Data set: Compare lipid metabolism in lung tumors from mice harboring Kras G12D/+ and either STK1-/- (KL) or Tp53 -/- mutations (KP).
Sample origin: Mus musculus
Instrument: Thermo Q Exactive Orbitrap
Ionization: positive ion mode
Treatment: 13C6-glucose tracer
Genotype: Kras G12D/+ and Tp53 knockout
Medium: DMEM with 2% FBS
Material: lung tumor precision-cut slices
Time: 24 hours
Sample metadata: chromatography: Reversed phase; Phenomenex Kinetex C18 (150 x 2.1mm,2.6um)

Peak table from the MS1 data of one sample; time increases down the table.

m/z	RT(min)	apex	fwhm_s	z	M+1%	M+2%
669.334	12.20	1.2e6	6	-	-	-
1424.048	12.21	8.0e6	4	1	80	-
1508.106	12.21	5.2e6	5	1	87	-
1498.065	12.21	3.6e6	6	1	71	-
584.512	12.21	1.8e6	5	-	-	-
553.568	12.22	3.2e6	4	1	34	-
571.579	12.22	2.3e6	4	-	-	-
1464.117	12.23	4.1e6	9	1	70	-
1534.120	12.23	3.4e6	6	1	88	-
1517.212	12.23	1.3e6	6	-	-	-
825.610	12.23	1.3e6	5	-	-	-
1451.065	12.24	1.1e7	8	1	77	50
779.648	12.24	6.5e6	7	-	-	-
1426.060	12.24	4.0e6	7	1	65	-
1542.146	12.24	1.6e6	5	-	-	-
1512.210	12.24	1.3e6	4	-	-	-
1552.168	12.24	7.0e6	6	1	95	-
1578.182	12.24	2.9e6	7	1	137	-
785.668	12.24	1.9e6	7	1	73	83
546.524	12.25	2.4e6	7	1	57	-
1493.137	12.25	2.1e6	5	-	-	-
781.655	12.25	2.0e6	6	1	66	78
862.786	12.25	1.9e6	17	-	-	-
791.689	12.25	1.1e6	5	-	-	-
769.614	12.26	1.2e7	7	-	-	-
1510.122	12.26	9.8e6	7	1	102	-
768.610	12.26	7.9e6	5	-	-	-
1478.119	12.26	7.8e6	5	1	111	60
1534.211	12.26	5.0e6	5	1	83	99
1442.058	12.26	4.6e6	6	1	94	-
585.524	12.26	4.5e6	5	1	39	-
564.535	12.26	2.2e6	7	-	-	-
780.652	12.26	1.9e6	6	-	-	-
822.601	12.26	1.9e6	9	1	67	-
580.529	12.26	1.3e6	5	-	-	-
1444.073	12.27	8.0e6	5	1	85	49
778.645	12.27	5.2e6	7	-	-	-
795.628	12.27	4.6e6	14	-	-	-
1428.075	12.27	2.5e6	5	1	44	-
801.610	12.27	2.1e6	10	-	-	-
1437.072	12.27	1.9e6	5	1	51	-
789.681	12.27	1.6e6	6	-	-	-
821.638	12.27	1.2e6	3	-	-	-
1420.073	12.27	1.2e6	4	1	116	-
1468.075	12.28	4.3e6	6	1	104	-
1500.080	12.28	3.4e6	5	1	71	-
1454.083	12.28	2.4e6	7	1	73	-
863.789	12.28	1.4e6	14	-	-	-
861.619	12.28	1.2e6	4	-	-	-
1554.183	12.29	1.2e7	6	1	100	53
1476.078	12.29	6.6e6	6	1	94	-
609.524	12.29	1.6e6	5	-	-	-
1455.110	12.29	1.6e6	4	1	76	-
1466.059	12.29	1.4e6	4	-	-	-
730.575	12.30	5.3e6	6	1	61	-
785.578	12.30	4.8e6	10	-	-	-
1509.167	12.30	4.2e6	4	1	55	-
1436.069	12.30	2.1e6	4	-	-	-
779.569	12.30	1.6e6	5	-	-	-
1439.081	12.30	1.4e6	4	1	44	-
524.467	12.30	1.3e6	5	-	-	-
1517.153	12.30	1.3e6	8	-	-	-
729.575	12.30	1.3e6	4	-	-	-
812.655	12.31	1.1e7	8	1	65	-
723.555	12.31	4.1e6	6	-	-	-
772.525	12.31	1.8e6	5	-	-	-
521.456	12.31	1.8e6	5	-	-	-
788.545	12.31	1.3e6	4	-	-	-
818.590	12.31	1.2e6	9	-	-	-
688.528	12.31	4.2e6	5	1	38	-
577.519	12.31	3.5e6	6	1	53	-
848.761	12.31	2.9e6	9	-	-	-
1537.138	12.31	2.8e6	10	-	-	-
870.754	12.31	2.7e6	8	1	73	-
844.606	12.31	2.3e6	8	1	71	-
812.544	12.31	2.0e6	7	-	-	-
692.560	12.31	1.6e6	2	-	-	-
974.818	12.31	1.6e6	11	1	56	-
1470.087	12.32	3.4e6	7	1	81	-
1568.164	12.32	3.4e6	6	1	99	-
1588.205	12.32	1.7e6	3	-	-	-
1478.086	12.32	1.7e6	8	-	-	-
859.798	12.32	1.4e6	5	-	-	-
1473.104	12.32	1.3e6	6	1	68	-
824.770	12.32	1.3e6	18	-	-	-
1594.179	12.33	7.4e6	4	1	95	-
873.764	12.33	3.7e6	8	1	53	-
1515.146	12.33	3.0e6	9	1	56	-
1605.206	12.33	3.0e6	7	-	-	-
1561.140	12.33	1.8e6	5	-	-	-
1506.135	12.33	1.4e6	4	-	-	-
1563.199	12.33	1.4e6	8	1	101	-
825.774	12.33	1.2e6	4	-	-	-
1585.142	12.33	1.1e6	2	-	-	-
846.754	12.34	1.1e7	8	1	66	-
1546.178	12.34	9.3e6	8	-	-	-
745.622	12.34	8.3e6	4	1	44	11
732.591	12.34	8.0e6	6	1	42	-
798.600	12.34	3.8e6	7	1	59	28
804.591	12.34	3.0e6	5	1	65	-
1516.075	12.34	2.2e6	5	1	93	-
1586.150	12.34	2.0e6	5	1	74	59
1629.210	12.34	1.9e6	7	1	57	87
856.583	12.34	1.8e6	3	-	-	-
633.520	12.34	1.7e6	3	-	-	-
1668.196	12.34	1.6e6	2	1	82	-
1558.118	12.34	1.6e6	3	1	61	-
1542.088	12.34	1.5e6	4	1	111	-
1672.211	12.34	1.3e6	2	-	-	-
611.540	12.34	1.1e6	5	-	-	-
802.627	12.34	1.1e6	4	-	-	-
755.569	12.35	8.3e6	4	1	35	16
902.808	12.35	3.2e6	9	1	25	-
1536.137	12.35	3.1e6	9	-	-	-
800.559	12.35	3.0e6	4	1	49	-
778.566	12.35	2.9e6	7	-	-	-
630.509	12.35	1.9e6	5	-	-	-
690.544	12.35	1.6e6	4	-	-	-
911.826	12.35	1.3e6	5	-	-	-
840.575	12.35	1.3e6	8	-	-	-
757.557	12.35	1.3e6	6	-	-	-
720.591	12.36	3.6e6	3	-	-	-
1538.144	12.36	2.7e6	12	1	108	77
1552.128	12.36	2.3e6	5	1	110	-
1562.146	12.36	2.1e6	6	1	117	95
651.535	12.36	2.0e6	6	-	-	-
1606.213	12.36	1.6e6	8	1	114	101
704.559	12.36	1.3e6	6	-	-	-
1485.154	12.36	9.9e5	4	-	-	-
1547.180	12.37	1.0e7	8	1	69	91
1570.179	12.37	8.8e6	11	1	119	-
1647.206	12.37	5.9e6	4	1	54	36
1580.205	12.37	3.9e6	9	1	105	-
1518.087	12.37	3.2e6	5	1	73	58
1526.113	12.37	1.7e6	3	1	115	107
1498.113	12.37	1.4e6	7	-	-	-
1585.221	12.37	1.2e6	4	-	-	-
762.544	12.38	7.9e6	5	1	45	-
1544.163	12.38	6.5e6	5	1	100	-
1644.196	12.38	5.2e6	3	1	99	50
534.525	12.38	2.4e6	4	-	-	-
1584.098	12.38	2.0e6	4	1	110	-
1530.136	12.38	1.5e6	5	-	-	-
1504.127	12.38	1.2e6	3	1	135	-
1587.110	12.38	1.2e6	3	1	73	-
1602.148	12.38	4.8e6	4	1	127	84
781.595	12.38	3.7e6	7	-	-	-
825.650	12.38	3.2e6	6	1	66	68
552.535	12.38	1.8e6	5	-	-	-
819.630	12.38	1.8e6	7	-	-	-
829.664	12.38	1.4e6	5	-	-	-
1532.144	12.38	1.2e6	3	-	-	-
1561.183	12.39	3.3e6	3	1	55	-
824.647	12.39	2.6e6	5	-	-	-
1552.164	12.39	1.4e6	4	-	-	-
1339.874	12.39	1.4e6	12	-	-	-
1354.895	12.39	1.0e6	4	-	-	-
842.636	12.39	9.2e5	3	-	-	-
1534.174	12.40	4.6e6	5	1	75	31
798.641	12.40	4.2e6	8	-	-	-
797.637	12.40	4.1e6	7	-	-	-
796.633	12.40	3.8e6	10	-	-	-
832.583	12.40	3.1e6	6	1	57	-
823.645	12.40	2.9e6	5	-	-	-
1466.148	12.40	2.6e6	9	1	88	-
1311.852	12.40	1.3e6	9	1	113	-
780.591	12.41	6.0e6	10	-	-	-
1560.099	12.41	3.9e6	5	1	121	76
860.615	12.41	3.1e6	7	1	59	-
822.641	12.41	2.4e6	6	-	-	-
1521.107	12.41	1.7e6	19	-	-	-
1469.163	12.41	1.5e6	5	-	-	-
1488.175	12.41	1.4e6	4	1	61	-
606.509	12.41	1.3e6	8	-	-	-
1619.247	12.41	1.3e6	3	-	-	-
1595.247	12.41	1.3e6	3	-	-	-
721.582	12.42	9.6e6	3	-	-	-
1492.074	12.42	3.1e6	4	-	-	-
1537.189	12.42	2.4e6	6	1	118	79
609.519	12.42	1.3e6	5	-	-	-
726.600	12.43	6.0e6	6	1	60	-
799.644	12.43	5.2e6	8	1	79	95
1478.154	12.43	4.8e6	10	1	78	-
724.594	12.43	4.0e6	5	1	55	-
732.621	12.43	3.7e6	6	-	-	-
803.658	12.43	3.7e6	8	1	56	49
1444.111	12.43	1.3e6	12	1	110	-
1517.213	12.43	1.3e6	8	-	-	-
1518.135	12.44	1.3e6	4	-	-	-
607.513	12.44	1.2e6	3	-	-	-
1506.092	12.44	1.2e6	5	-	-	-
785.612	12.44	1.1e6	8	-	-	-
887.635	12.44	1.1e6	5	-	-	-
728.607	12.45	6.7e6	6	1	47	84
1452.137	12.45	5.0e6	10	1	95	-
1494.088	12.45	3.6e6	9	1	86	-
1493.078	12.45	1.5e6	17	-	-	-
512.198	12.45	1.3e6	10	-	-	-
627.535	12.45	7.0e6	8	1	48	13
1533.154	12.45	3.8e6	6	-	-	-
1337.867	12.45	3.6e6	11	1	65	-
1531.145	12.45	3.1e6	5	-	-	-
1540.202	12.45	1.7e6	6	1	50	-
818.569	12.45	1.5e6	7	-	-	-
1527.222	12.45	1.3e6	4	1	89	-
1499.113	12.45	1.1e6	5	-	-	-
777.583	12.45	1.1e6	5	-	-	-
1446.179	12.45	1.0e6	4	-	-	-
778.589	12.45	1.0e6	2	-	-	-
1462.122	12.46	6.7e6	5	1	88	62
790.536	12.46	3.6e6	9	1	50	-
1444.074	12.46	2.4e6	5	1	96	-
583.513	12.46	1.9e6	5	-	-	-
1468.160	12.46	1.5e6	7	-	-	-
1518.215	12.46	1.0e6	6	1	98	-
603.535	12.47	4.6e6	7	1	54	-
1488.097	12.47	2.9e6	4	1	80	80
1502.116	12.47	2.5e6	8	-	-	-
1490.144	12.47	2.5e6	12	-	-	-
756.591	12.47	2.4e6	6	1	69	-
889.642	12.47	1.4e6	13	-	-	-
840.648	12.47	9.6e5	6	-	-	-
585.519	12.48	4.0e6	6	1	26	-
550.482	12.48	2.8e6	5	1	34	-
1420.074	12.48	1.5e6	5	1	114	-
903.539	12.48	1.2e6	2	-	-	-
1482.089	12.48	1.0e6	3	1	98	68
547.472	12.49	4.1e6	7	1	38	-
1510.195	12.50	6.1e6	8	1	59	25
1489.139	12.50	5.1e6	13	-	-	-
582.509	12.50	5.0e6	6	-	-	-
714.544	12.50	3.5e6	6	1	35	-
731.628	12.50	2.7e6	5	-	-	-
782.606	12.51	6.4e6	6	-	-	-
656.525	12.51	6.0e6	6	1	57	-
1454.150	12.51	4.2e6	8	1	83	54
730.624	12.51	3.3e6	5	-	-	-
1480.165	12.51	2.8e6	21	-	-	-
537.536	12.51	2.5e6	5	-	-	-
1554.191	12.51	2.3e6	6	1	108	-
809.588	12.51	2.2e6	19	-	-	-
729.621	12.51	1.8e6	5	-	-	-
907.795	12.51	1.8e6	13	-	-	-
1493.166	12.51	1.5e6	9	1	132	-
732.631	12.51	3.7e6	5	1	62	55
659.535	12.51	3.6e6	6	1	37	-
735.641	12.51	1.9e6	6	1	63	64
727.614	12.51	1.6e6	3	-	-	-
806.605	12.51	1.4e6	14	1	63	-
797.580	12.52	1.0e7	6	1	40	24
1533.197	12.52	7.0e6	12	1	65	49
742.574	12.52	5.1e6	8	-	-	-
778.576	12.52	4.3e6	9	-	-	-
771.636	12.52	3.3e6	7	1	55	-
764.560	12.52	3.2e6	9	1	55	-
1497.197	12.52	2.3e6	4	1	65	87
893.833	12.52	1.6e6	18	-	-	-
731.606	12.52	1.0e6	6	-	-	-
740.559	12.53	1.2e7	6	1	43	-
678.544	12.53	6.8e6	5	1	36	-
951.821	12.53	5.5e6	19	-	-	-
758.606	12.53	3.1e6	7	1	58	-
844.605	12.53	2.7e6	12	1	47	-
1514.193	12.53	1.7e6	8	-	-	-
730.541	12.54	6.6e6	5	1	51	-
791.563	12.54	4.1e6	18	-	-	-
684.203	12.54	3.7e6	4	1	60	35
744.665	12.54	3.4e6	12	-	-	-
906.791	12.54	3.1e6	12	-	-	-
783.609	12.54	3.0e6	8	1	38	-
1463.165	12.54	2.7e6	6	-	-	-
1482.172	12.54	2.3e6	14	-	-	-
910.823	12.54	2.0e6	14	-	-	-
1448.095	12.54	2.0e6	5	1	65	-
822.627	12.54	1.3e6	12	-	-	-
970.719	12.55	2.6e6	5	1	53	-
832.696	12.55	1.6e6	5	-	-	-
1422.126	12.56	4.7e6	5	1	76	43
1496.103	12.56	3.3e6	5	1	84	-
1491.149	12.56	3.2e6	8	1	49	-
1512.138	12.56	2.7e6	6	1	104	-
886.632	12.56	1.8e6	6	1	41	-
975.822	12.56	1.6e6	13	-	-	-
1452.078	12.56	1.2e6	3	-	-	-
826.677	12.56	1.1e6	5	-	-	-
1500.121	12.56	9.5e5	5	-	-	-
950.818	12.57	8.1e6	14	-	-	-
1470.090	12.57	7.3e6	6	1	98	65
1464.174	12.57	7.2e6	6	1	84	65
1446.088	12.57	3.5e6	5	1	99	-
1462.160	12.57	2.9e6	6	-	-	-
902.808	12.57	2.4e6	10	-	-	-
1488.178	12.57	2.4e6	4	1	90	-
745.669	12.57	1.6e6	13	-	-	-
716.591	12.57	1.4e6	3	-	-	-
694.598	12.57	1.4e6	6	-	-	-
1538.194	12.57	1.2e6	5	-	-	-
894.837	12.57	1.1e6	4	-	-	-
714.583	12.57	9.5e5	4	-	-	-
797.653	12.58	1.1e7	6	1	49	15
1446.129	12.58	4.7e6	5	1	90	-
1481.167	12.58	3.9e6	14	-	-	-
1420.113	12.58	2.9e6	5	1	102	-
1426.064	12.58	2.6e6	4	1	79	74
863.685	12.58	2.4e6	5	1	53	-
1476.139	12.58	1.7e6	6	1	71	-
597.488	12.58	1.6e6	5	-	-	-
1472.145	12.58	1.4e6	5	-	-	-
1434.091	12.58	1.1e6	3	1	139	-
1454.096	12.58	1.1e7	5	1	88	51
632.525	12.58	1.1e7	6	1	47	11
635.535	12.58	7.7e6	7	1	40	-
1490.190	12.58	5.1e6	4	1	73	-
562.528	12.58	4.2e6	6	1	21	-
540.504	12.58	3.4e6	5	1	41	-
1436.105	12.58	2.3e6	6	1	95	51
1540.205	12.58	2.2e6	5	1	52	-
1496.147	12.58	2.0e6	5	1	93	-
811.749	12.58	1.1e6	9	-	-	-
561.524	12.59	7.0e6	6	-	-	-
615.498	12.59	2.2e6	6	1	47	-
575.541	12.59	2.1e6	5	-	-	-
618.508	12.59	1.4e6	6	-	-	-
576.544	12.59	1.4e6	3	-	-	-
885.765	12.59	1.4e6	18	-	-	-
952.825	12.60	2.1e6	12	-	-	-
692.524	12.60	1.8e6	4	-	-	-
733.622	12.60	1.0e6	7	-	-	-
550.629	12.61	1.1e7	10	1	42	-
1448.141	12.61	6.7e6	5	1	67	37
1407.095	12.61	5.8e6	6	1	44	31
1492.203	12.61	5.2e6	5	1	97	46
1498.160	12.61	2.8e6	11	-	-	-
846.637	12.61	2.3e6	6	-	-	-
808.622	12.61	1.5e6	8	-	-	-
1468.193	12.61	1.4e6	5	-	-	-
689.514	12.61	1.4e6	4	-	-	-
690.543	12.61	1.1e6	5	-	-	-
611.535	12.62	9.3e6	6	1	36	-
756.636	12.62	3.2e6	6	1	64	-
758.646	12.62	2.1e6	6	-	-	-
591.498	12.62	1.6e6	7	-	-	-
594.508	12.62	1.3e6	5	-	-	-
886.768	12.62	1.0e6	9	-	-	-
554.551	12.62	9.5e5	5	-	-	-
674.512	12.62	9.4e5	5	-	-	-
707.569	12.63	8.0e6	5	1	31	14
862.632	12.63	7.6e6	17	1	58	24
573.488	12.63	6.3e6	6	1	43	-
865.642	12.63	4.7e6	6	-	-	-
576.498	12.63	4.6e6	6	1	35	-
629.551	12.63	1.4e6	6	-	-	-
607.391	12.63	1.2e6	4	-	-	-
990.746	12.63	1.1e6	4	-	-	-
1023.812	12.63	1.1e6	11	-	-	-
1478.095	12.64	4.6e6	5	1	89	-
1473.105	12.64	3.6e6	9	1	69	59
1542.219	12.64	2.1e6	6	1	78	-
1175.815	12.64	1.3e6	6	1	59	-
680.480	12.65	9.1e6	5	1	50	-
609.528	12.65	4.9e6	6	1	26	-
848.616	12.65	3.9e6	5	1	52	-
563.540	12.65	3.0e6	6	1	46	-
870.622	12.65	2.2e6	17	-	-	-
1522.175	12.65	1.7e6	18	-	-	-
1342.929	12.65	1.6e6	3	1	110	-
1459.122	12.65	1.5e6	6	-	-	-
802.641	12.65	1.0e6	4	-	-	-
1524.129	12.65	9.3e5	9	-	-	-
779.567	12.65	8.5e6	3	1	30	-
806.569	12.65	3.3e6	13	-	-	-
971.790	12.65	3.1e6	17	-	-	-
866.645	12.65	3.0e6	8	1	57	-
835.669	12.65	2.5e6	5	1	62	-
1564.166	12.65	1.7e6	10	-	-	-
1108.772	12.65	1.4e6	5	-	-	-
1624.225	12.65	1.4e6	6	-	-	-
827.665	12.65	1.3e6	5	-	-	-
1608.227	12.65	1.2e6	7	1	104	89
805.633	12.65	1.2e6	8	-	-	-
949.795	12.65	1.2e6	14	-	-	-
1325.868	12.65	9.8e5	4	-	-	-
1430.093	12.66	1.9e6	8	1	64	63
666.463	12.66	1.8e6	5	-	-	-
1588.166	12.66	1.4e6	4	1	147	73
847.641	12.66	1.3e6	6	-	-	-
1581.201	12.66	1.1e6	6	-	-	-
1485.193	12.66	1.1e6	6	-	-	-
758.588	12.67	4.7e6	5	1	69	-
1466.148	12.67	2.6e6	5	1	94	62
774.582	12.67	2.5e6	5	1	45	-
1464.136	12.67	2.5e6	5	-	-	-
798.541	12.67	2.1e6	5	1	53	-
1546.119	12.67	2.1e6	6	1	83	50
1458.116	12.67	2.0e6	9	-	-	-
1552.111	12.67	1.8e6	4	1	85	48
871.625	12.67	1.2e6	20	-	-	-
730.564	12.68	5.7e6	5	1	32	-
1508.200	12.68	5.7e6	5	1	85	44
665.514	12.68	4.8e6	6	1	47	-
